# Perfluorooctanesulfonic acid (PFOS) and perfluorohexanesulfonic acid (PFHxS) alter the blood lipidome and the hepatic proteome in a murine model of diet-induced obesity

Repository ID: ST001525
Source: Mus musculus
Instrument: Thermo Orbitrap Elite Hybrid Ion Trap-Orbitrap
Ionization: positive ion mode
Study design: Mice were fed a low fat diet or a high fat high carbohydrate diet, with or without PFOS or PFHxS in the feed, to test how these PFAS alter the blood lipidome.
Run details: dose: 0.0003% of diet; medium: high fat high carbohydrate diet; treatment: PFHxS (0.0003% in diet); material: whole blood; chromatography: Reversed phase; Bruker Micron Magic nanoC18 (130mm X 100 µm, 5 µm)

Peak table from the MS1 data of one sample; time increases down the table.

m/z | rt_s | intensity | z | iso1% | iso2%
371.220 | 2011 | 1.2e3 | - | - | -
391.192 | 2011 | 9.6e2 | - | - | -
437.235 | 2011 | 9.6e2 | - | - | -
529.350 | 2011 | 9.2e2 | - | - | -
441.209 | 2011 | 9.1e2 | - | - | -
477.246 | 2011 | 8.8e2 | - | - | -
419.240 | 2014 | 9.1e3 | 1 | 21 | -
431.261 | 2014 | 3.1e3 | - | - | -
414.061 | 2014 | 3.0e3 | - | - | -
407.205 | 2014 | 2.2e3 | - | - | -
593.329 | 2014 | 2.0e3 | - | - | -
353.194 | 2014 | 1.7e3 | - | - | -
350.202 | 2014 | 1.6e3 | - | - | -
350.088 | 2014 | 1.6e3 | - | - | -
476.019 | 2014 | 1.5e3 | - | - | -
387.179 | 2014 | 1.4e3 | - | - | -
447.235 | 2014 | 1.4e3 | - | - | -
443.240 | 2014 | 1.3e3 | - | - | -
535.325 | 2014 | 1.2e3 | - | - | -
503.318 | 2014 | 1.2e3 | - | - | -
567.047 | 2014 | 1.1e3 | - | - | -
515.298 | 2014 | 1.1e3 | - | - | -
352.181 | 2014 | 1.1e3 | - | - | -
507.293 | 2014 | 1.0e3 | - | - | -
527.334 | 2014 | 9.5e2 | - | - | -
517.228 | 2014 | 9.4e2 | - | - | -
427.068 | 2014 | 8.0e2 | - | - | -
399.021 | 2016 | 9.1e3 | 1 | 24 | -
447.271 | 2016 | 2.6e3 | - | - | -
371.183 | 2016 | 2.3e3 | - | - | -
395.241 | 2016 | 1.6e3 | - | - | -
409.256 | 2016 | 1.3e3 | - | - | -
352.249 | 2016 | 1.2e3 | - | - | -
397.256 | 2016 | 9.9e2 | - | - | -
573.303 | 2016 | 9.5e2 | - | - | -
361.031 | 2018 | 2.6e3 | - | - | -
359.240 | 2018 | 2.6e3 | - | - | -
377.193 | 2018 | 2.3e3 | - | - | -
478.285 | 2018 | 1.6e3 | - | - | -
462.291 | 2018 | 1.5e3 | - | - | -
397.183 | 2018 | 1.4e3 | - | - | -
467.262 | 2018 | 1.3e3 | - | - | -
363.141 | 2018 | 1.2e3 | - | - | -
377.157 | 2018 | 1.2e3 | - | - | -
517.314 | 2018 | 1.1e3 | - | - | -
381.152 | 2018 | 9.3e2 | - | - | -
563.355 | 2018 | 8.6e2 | - | - | -
366.139 | 2018 | 8.4e2 | - | - | -
413.096 | 2020 | 7.5e3 | - | - | -
401.036 | 2020 | 5.1e3 | 1 | 16 | -
475.018 | 2020 | 4.6e3 | - | - | -
455.181 | 2020 | 3.5e3 | - | - | -
367.173 | 2020 | 2.2e3 | - | - | -
417.039 | 2020 | 2.1e3 | - | - | -
421.220 | 2020 | 1.7e3 | - | - | -
369.225 | 2020 | 1.5e3 | - | - | -
425.267 | 2020 | 1.3e3 | - | - | -
423.199 | 2020 | 1.3e3 | - | - | -
373.235 | 2020 | 1.1e3 | - | - | -
351.251 | 2020 | 1.1e3 | - | - | -
455.240 | 2020 | 1.1e3 | - | - | -
547.323 | 2020 | 9.8e2 | - | - | -
394.228 | 2020 | 9.5e2 | - | - | -
351.178 | 2022 | 4.8e3 | - | - | -
366.225 | 2022 | 4.3e3 | - | - | -
363.177 | 2022 | 3.8e3 | - | - | -
503.134 | 2022 | 3.8e3 | 1 | 38 | -
378.233 | 2022 | 3.3e3 | - | - | -
449.287 | 2022 | 3.0e3 | - | - | -
503.297 | 2022 | 2.8e3 | - | - | -
426.291 | 2022 | 2.7e3 | - | - | -
409.220 | 2022 | 2.1e3 | - | - | -
476.192 | 2022 | 2.0e3 | - | - | -
393.188 | 2022 | 1.5e3 | - | - | -
360.067 | 2022 | 1.5e3 | - | - | -
507.256 | 2022 | 1.3e3 | - | - | -
476.270 | 2022 | 1.3e3 | - | - | -
491.298 | 2022 | 1.2e3 | - | - | -
373.199 | 2024 | 6.2e3 | 1 | 22 | -
455.225 | 2024 | 4.7e3 | - | - | -
405.225 | 2024 | 2.6e3 | - | - | -
457.129 | 2024 | 2.6e3 | - | - | -
365.230 | 2024 | 2.4e3 | - | - | -
399.214 | 2024 | 2.1e3 | - | - | -
490.297 | 2024 | 1.9e3 | - | - | -
501.281 | 2024 | 1.6e3 | - | - | -
397.221 | 2024 | 1.3e3 | - | - | -
415.231 | 2024 | 1.2e3 | - | - | -
381.022 | 2024 | 1.1e3 | - | - | -
418.150 | 2024 | 1.1e3 | - | - | -
372.070 | 2024 | 1.1e3 | - | - | -
399.075 | 2024 | 9.9e2 | - | - | -
389.193 | 2026 | 5.1e3 | 1 | 23 | -
365.136 | 2026 | 4.5e3 | - | - | -
460.342 | 2026 | 2.6e3 | - | - | -
415.245 | 2026 | 2.5e3 | - | - | -
371.257 | 2026 | 8.4e2 | - | - | -
362.024 | 2027 | 4.3e3 | - | - | -
369.125 | 2027 | 2.0e3 | - | - | -
363.022 | 2027 | 1.7e3 | - | - | -
